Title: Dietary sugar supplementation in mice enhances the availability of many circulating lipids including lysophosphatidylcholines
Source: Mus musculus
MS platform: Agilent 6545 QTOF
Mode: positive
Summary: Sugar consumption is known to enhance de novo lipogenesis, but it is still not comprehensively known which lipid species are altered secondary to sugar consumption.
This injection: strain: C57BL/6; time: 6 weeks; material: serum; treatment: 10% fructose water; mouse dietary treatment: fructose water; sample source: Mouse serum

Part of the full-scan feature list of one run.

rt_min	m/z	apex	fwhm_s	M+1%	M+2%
22.17	762.7	1.3e3	6	51	22
22.17	283.3	9.0e2	9	-	-
22.19	724.7	2.4e3	5	49	17
22.19	780.7	1.6e3	6	58	24
22.19	696.6	1.6e3	6	56	18
22.19	701.5	1.5e3	6	69	-
22.19	738.7	1.1e3	6	66	-
22.20	659.5	6.9e2	6	-	-
22.20	529.5	6.4e2	5	-	-
22.21	752.7	2.2e3	4	-	-
22.24	1352.1	4.8e2	5	96	-
22.25	703.5	8.9e2	8	60	-
22.25	723.6	3.5e2	6	-	-
22.26	788.7	8.0e2	6	-	-
22.26	647.6	1.4e3	9	56	-
22.26	709.6	9.2e2	4	59	-
22.26	659.6	4.8e2	13	-	-
22.27	283.3	7.0e2	6	-	-
22.27	664.6	3.7e2	5	-	-
22.29	757.6	7.9e2	6	64	-
22.29	987.7	5.9e2	6	72	-
22.30	971.7	2.3e3	6	71	22
22.30	1036.8	7.6e2	5	-	-
22.30	440.4	4.0e2	9	-	-
22.30	734.6	7.5e2	4	-	-
22.30	1050.9	4.4e2	3	-	-
22.31	679.6	1.8e3	6	50	-
22.31	822.7	5.2e2	3	59	-
22.31	700.4	3.6e2	4	-	-
22.32	795.6	1.8e3	5	61	19
22.32	798.7	1.3e3	5	60	-
22.32	839.7	1.2e3	4	64	-
22.32	733.6	9.2e2	6	-	-
22.32	896.7	5.5e2	4	78	-
22.33	916.7	9.2e2	11	-	-
22.33	833.6	5.5e2	6	-	-
22.33	197.1	5.0e2	4	-	-
22.33	1037.8	5.0e2	8	-	-
22.33	834.6	4.8e2	5	-	-
22.34	760.7	7.4e2	5	-	-
